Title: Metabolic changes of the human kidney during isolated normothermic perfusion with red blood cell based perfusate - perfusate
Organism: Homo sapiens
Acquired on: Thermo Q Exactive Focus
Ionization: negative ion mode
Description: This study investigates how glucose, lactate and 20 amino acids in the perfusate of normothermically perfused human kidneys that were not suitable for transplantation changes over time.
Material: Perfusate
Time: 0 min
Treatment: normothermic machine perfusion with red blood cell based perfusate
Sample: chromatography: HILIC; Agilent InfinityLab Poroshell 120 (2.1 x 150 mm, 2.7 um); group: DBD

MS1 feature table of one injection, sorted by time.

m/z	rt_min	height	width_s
148.040	0.32	3.8e4	2
195.030	0.32	3.8e4	2
356.941	0.32	3.7e4	4
177.092	0.32	3.6e4	2
210.056	0.32	3.6e4	2
131.035	0.32	3.5e4	2
167.071	0.32	3.5e4	2
141.092	0.32	3.4e4	2
161.024	0.32	3.4e4	2
319.097	0.32	3.4e4	2
192.066	0.32	3.3e4	2
409.108	0.32	3.2e4	2
113.061	0.32	3.1e4	2
180.066	0.32	3.1e4	2
357.937	0.32	1.3e5	32
122.025	0.32	4.8e4	4
250.063	0.32	4.7e4	2
212.048	0.32	4.6e4	2
117.019	0.34	4.4e4	12
194.856	0.36	6.2e4	54
157.006	0.36	4.9e4	71
163.008	0.36	3.5e4	46
196.853	0.38	5.8e4	56
156.921	0.38	4.7e4	20
125.900	0.39	4.6e4	3
156.998	0.42	1.4e5	72
196.903	0.45	9.4e4	47
151.043	0.52	4.4e4	46
143.915	0.53	4.4e4	53
125.900	0.53	4.0e4	8
125.900	0.64	3.6e4	22
136.863	0.73	7.4e4	52
156.912	0.74	3.3e4	54
210.088	0.75	1.5e5	73
158.956	0.76	8.1e4	75
276.931	0.78	5.0e4	60
371.055	0.79	5.5e4	56
206.942	0.85	2.8e5	74
287.081	0.85	6.2e4	35
304.078	0.86	3.1e4	70
176.983	0.90	1.1e5	71
134.080	0.90	3.7e4	70
175.124	0.92	7.0e4	74
160.954	0.93	8.2e4	75
214.047	0.96	5.0e4	71
134.865	0.98	2.1e5	52
217.878	1.01	5.3e4	58
125.900	1.01	3.5e4	11
433.140	1.03	4.6e4	4
200.020	1.07	4.8e4	4
147.005	1.09	3.6e4	68
321.210	1.10	6.4e4	4
125.900	1.10	3.7e4	6
279.163	1.11	4.5e4	4
151.040	1.11	2.8e5	4
120.035	1.11	6.9e4	72
337.205	1.11	4.7e4	4
315.974	1.11	4.4e4	4
246.991	1.11	3.5e4	4
309.174	1.13	2.3e5	4
213.022	1.13	6.4e4	4
208.926	1.13	4.9e4	4
350.125	1.13	3.1e4	3
188.986	1.13	1.1e5	4
353.200	1.13	1.1e5	4
206.929	1.13	7.0e4	4
183.004	1.15	5.3e4	4
230.013	1.15	1.3e5	4
144.111	1.15	3.1e4	68
271.984	1.16	6.5e4	4
397.226	1.16	5.2e4	4
297.152	1.17	2.9e5	4
367.158	1.18	2.8e5	4
182.009	1.18	1.7e5	4
250.144	1.18	7.5e4	21
315.136	1.19	3.8e4	4
369.174	1.21	2.3e5	5
289.075	1.21	1.7e5	4
146.908	1.21	8.7e4	4
180.879	1.21	5.8e4	3
192.077	1.21	4.3e4	71
148.906	1.21	3.5e4	4
178.880	1.22	1.4e5	3
179.918	1.22	1.0e5	4
181.917	1.22	5.2e4	4
180.078	1.23	5.1e4	73
696.313	1.24	6.6e4	16
91.022	1.25	9.2e4	2
126.905	1.26	2.2e5	5
221.104	1.26	2.0e5	74
433.084	1.26	6.8e4	5
235.120	1.26	6.8e4	72
241.144	1.26	3.2e4	3
105.019	1.26	3.1e4	3
357.068	1.27	9.9e4	14
388.155	1.27	5.0e4	4
344.037	1.30	3.7e4	14
367.212	1.30	1.2e5	6
373.099	1.30	7.0e4	6
376.073	1.30	6.1e4	4
161.935	1.30	4.6e4	20
194.082	1.31	5.8e4	5
219.139	1.31	3.3e4	4
746.164	1.31	3.1e4	11
452.072	1.31	9.1e4	5
163.113	1.32	1.3e5	3
174.986	1.32	4.6e4	4
227.014	1.32	3.2e4	8
193.123	1.33	5.5e4	13
259.028	1.34	2.3e5	11
285.065	1.34	9.0e4	5
161.097	1.34	6.0e4	4
238.961	1.34	3.2e4	3
152.986	1.34	3.1e4	3
179.071	1.35	2.6e5	11
141.011	1.35	1.8e5	11
224.032	1.35	5.6e4	4
197.118	1.35	3.2e4	4
143.008	1.35	6.5e4	10
242.013	1.36	7.0e4	4
274.083	1.36	6.1e4	12
232.000	1.36	2.0e5	14
243.009	1.37	1.6e5	4
225.069	1.38	2.2e5	6
153.103	1.38	1.5e5	9
240.132	1.38	4.5e4	4
213.124	1.39	8.2e4	8
153.992	1.39	3.4e4	24
695.310	1.39	1.6e5	16
259.137	1.40	4.2e4	4
232.992	1.41	9.9e4	14
96.986	1.41	8.6e4	72
116.010	1.41	5.5e4	73
200.859	1.41	4.2e4	8
211.046	1.42	1.2e5	7
331.263	1.42	9.2e4	6
188.986	1.42	8.4e4	22
203.002	1.42	4.0e4	7
140.009	1.42	3.1e4	24
329.248	1.42	2.4e5	5
445.084	1.42	2.2e5	16
188.010	1.42	1.2e5	13
417.322	1.42	1.2e5	11
432.087	1.42	1.1e5	15
206.163	1.42	5.5e4	14
415.146	1.42	4.9e4	8
227.066	1.42	4.4e4	4
299.201	1.42	4.1e4	5
234.976	1.42	3.8e4	69
182.009	1.43	8.3e4	23
232.059	1.43	6.4e4	3
447.082	1.43	5.1e4	16
371.120	1.44	1.1e5	15
450.093	1.44	8.4e4	6
267.054	1.44	8.0e4	15
329.239	1.44	5.0e4	5
141.067	1.44	4.4e4	43
168.041	1.44	4.2e4	5
357.104	1.44	3.3e4	12
389.290	1.44	1.8e5	11
359.083	1.44	8.5e4	5
376.073	1.44	6.4e4	6
281.119	1.45	6.9e4	4
526.090	1.45	4.5e4	4
219.139	1.45	3.3e4	4
189.003	1.45	7.3e4	12
433.066	1.45	5.8e4	6
304.034	1.45	5.2e4	4
206.090	1.45	3.5e4	2
123.056	1.46	2.8e5	74
150.002	1.46	4.3e4	7
337.311	1.46	1.2e5	6
163.113	1.46	1.2e5	6
119.947	1.46	8.4e4	70
365.231	1.46	7.6e4	3
378.052	1.46	7.3e4	4
243.053	1.46	7.2e4	5
433.102	1.46	5.6e4	5
213.964	1.46	5.2e4	4
144.045	1.46	5.1e4	5
381.373	1.46	4.7e4	5
118.005	1.46	4.6e4	25
359.047	1.47	2.5e5	6
246.075	1.47	2.4e5	3
387.097	1.47	2.4e5	8
233.154	1.47	1.6e5	18
242.056	1.47	1.3e5	6
521.315	1.47	1.3e5	3
446.085	1.47	1.0e5	15
365.267	1.47	9.7e4	5
521.082	1.47	9.6e4	5
119.061	1.47	8.5e4	75
528.070	1.47	7.2e4	3
287.044	1.47	5.1e4	4
390.294	1.47	5.0e4	10
367.358	1.47	4.3e4	5
226.061	1.47	2.9e5	7
91.022	1.47	2.6e5	4
212.002	1.47	2.5e5	4
447.296	1.47	2.5e5	4
329.269	1.47	2.1e5	4
301.060	1.47	1.8e5	5
230.013	1.47	1.7e5	6
193.087	1.47	1.5e5	7
295.264	1.47	1.5e5	4
169.834	1.47	1.4e5	15
325.238	1.47	1.3e5	4
449.043	1.47	1.1e5	3
381.173	1.47	1.0e5	3
411.384	1.47	1.0e5	5
207.139	1.47	9.9e4	13
297.280	1.47	9.9e4	3
319.152	1.47	9.0e4	17
399.220	1.47	8.6e4	4
595.333	1.47	8.0e4	2
344.244	1.47	7.9e4	3
379.157	1.47	7.4e4	2
519.299	1.47	7.4e4	2
137.072	1.47	7.2e4	75
164.091	1.47	7.1e4	59
285.028	1.47	6.7e4	7
523.330	1.47	6.3e4	3
117.919	1.47	6.0e4	6
330.251	1.47	6.0e4	5
585.486	1.47	5.5e4	3
375.078	1.47	5.0e4	4
330.918	1.47	4.9e4	5
602.088	1.47	4.8e4	4
161.072	1.47	4.7e4	14
152.986	1.47	4.6e4	3
345.031	1.47	4.2e4	3
418.325	1.47	4.0e4	7
389.076	1.48	2.7e5	6
380.032	1.48	2.2e5	3
565.520	1.48	2.1e5	3
363.251	1.48	1.7e5	4
449.312	1.48	1.5e5	3
454.051	1.48	1.5e5	6
339.253	1.48	1.5e5	3
138.019	1.48	1.2e5	20
227.997	1.48	1.2e5	2
169.050	1.48	1.1e5	9
243.036	1.48	1.1e5	7
167.836	1.48	1.0e5	17
495.299	1.48	9.8e4	2
159.075	1.48	9.1e4	75
567.535	1.48	8.8e4	2
146.025	1.48	8.7e4	75
383.189	1.48	8.5e4	2
270.088	1.48	7.3e4	23
397.368	1.48	7.3e4	4
215.138	1.48	5.4e4	73
441.394	1.48	4.8e4	2
581.049	1.48	4.7e4	3
535.473	1.49	2.6e5	2
539.504	1.49	2.4e5	2
375.024	1.49	2.2e5	5
561.488	1.49	1.8e5	3
433.012	1.49	1.5e5	4
377.003	1.49	1.4e5	3
355.158	1.49	1.3e5	2
445.281	1.49	1.3e5	3
226.066	1.49	1.3e5	6
431.032	1.49	1.2e5	4
181.035	1.49	1.2e5	4
559.472	1.49	1.0e5	2
568.334	1.49	1.0e5	2
341.249	1.49	9.1e4	3
125.061	1.49	8.8e4	10
509.457	1.49	8.5e4	2
507.030	1.49	8.4e4	3
113.926	1.49	8.3e4	10
349.204	1.49	8.2e4	2
302.005	1.49	7.7e4	2
463.095	1.49	7.2e4	5
439.379	1.49	7.0e4	3
74.033	1.49	6.6e4	73
131.061	1.49	6.5e4	7
497.278	1.49	6.4e4	1
191.108	1.49	4.5e4	13
317.054	1.49	2.9e5	3
178.880	1.49	1.9e5	17
216.880	1.49	1.9e5	2
241.144	1.49	1.7e5	4
242.038	1.49	1.7e5	5
357.013	1.49	1.5e5	5
169.087	1.49	1.3e5	8
361.235	1.49	1.2e5	3
361.287	1.49	1.1e5	1
218.876	1.49	1.1e5	2
317.036	1.49	1.0e5	3
542.318	1.49	8.6e4	2
150.009	1.49	8.4e4	10
180.878	1.49	8.2e4	7
358.241	1.49	7.2e4	2
420.419	1.50	1.9e5	2
249.186	1.50	1.6e5	2
100.933	1.50	1.4e5	9
197.030	1.50	1.3e5	2
509.605	1.50	1.2e5	2
358.992	1.50	1.1e5	4
251.202	1.50	1.0e5	2
317.000	1.50	7.7e4	3
282.994	1.50	7.6e4	3
304.212	1.50	5.8e4	2
302.984	1.50	2.0e5	2
91.022	1.50	1.8e5	5
248.080	1.50	1.7e5	3
536.627	1.50	1.5e5	2
538.642	1.50	1.3e5	1
349.352	1.50	1.3e5	2
173.118	1.50	1.2e5	3
222.315	1.50	1.1e5	2
534.611	1.50	1.1e5	1
211.134	1.50	9.6e4	8
183.102	1.50	8.0e4	3
195.139	1.50	7.7e4	6
147.066	1.50	7.3e4	15
173.072	1.50	6.9e4	27
399.348	1.50	6.5e4	1
226.987	1.50	5.7e4	2
364.055	1.50	5.6e4	16
258.153	1.50	5.1e4	2
173.082	1.50	5.0e4	4
336.374	1.51	2.9e5	2
223.170	1.51	2.8e5	2
226.006	1.51	2.7e5	4
356.171	1.51	2.7e5	2
445.332	1.51	2.6e5	2
215.165	1.51	2.5e5	2
539.431	1.51	2.5e5	2
243.196	1.51	2.4e5	2
238.343	1.51	2.3e5	2
311.223	1.51	2.2e5	2
201.149	1.51	2.2e5	2
508.743	1.51	2.2e5	2
241.181	1.51	2.1e5	2
197.154	1.51	2.1e5	2
183.139	1.51	2.1e5	2
309.172	1.51	2.0e5	5
295.227	1.51	2.0e5	2
537.415	1.51	1.9e5	2
447.348	1.51	1.8e5	2
313.238	1.51	1.8e5	3
249.113	1.51	1.6e5	2
465.359	1.51	1.6e5	2
244.137	1.51	1.6e5	2
495.405	1.51	1.5e5	1
145.050	1.51	1.4e5	3
246.117	1.51	1.4e5	2
449.364	1.51	1.3e5	2
221.154	1.51	1.3e5	1
236.105	1.51	1.3e5	2
299.370	1.51	1.3e5	2
370.168	1.51	1.3e5	2
517.389	1.51	1.3e5	2
398.486	1.51	1.2e5	1
287.222	1.51	1.2e5	3
575.467	1.51	1.2e5	2
425.363	1.51	1.2e5	2
319.227	1.51	1.1e5	2
239.165	1.51	1.1e5	2
312.379	1.51	1.1e5	2
141.128	1.51	1.0e5	1
493.390	1.51	1.0e5	2
519.406	1.51	1.0e5	2
439.343	1.51	1.0e5	1
303.039	1.51	1.0e5	2
573.452	1.51	9.7e4	2
254.622	1.51	9.7e4	2
329.232	1.51	9.6e4	2
591.462	1.51	9.6e4	2
511.400	1.51	9.6e4	2
267.196	1.51	9.4e4	2
335.367	1.51	8.9e4	1
229.144	1.51	8.8e4	2
249.150	1.51	8.7e4	2
343.212	1.51	8.5e4	2
555.154	1.51	8.5e4	7
217.144	1.51	8.5e4	2
155.108	1.51	8.1e4	3
306.013	1.51	7.9e4	4
211.097	1.51	7.9e4	8
256.192	1.51	7.8e4	1
185.082	1.51	7.6e4	6
155.071	1.51	7.6e4	5
437.326	1.51	7.6e4	2
247.170	1.51	7.4e4	1
302.143	1.51	7.2e4	2
243.123	1.51	7.1e4	2
447.134	1.51	7.0e4	1
259.191	1.51	6.7e4	2
491.374	1.51	6.6e4	2
371.244	1.51	5.9e4	1
421.331	1.51	5.7e4	2
311.128	1.51	5.2e4	2
118.004	1.51	5.1e4	24
257.175	1.51	5.1e4	2
113.097	1.51	2.1e5	3
167.107	1.51	1.5e5	2
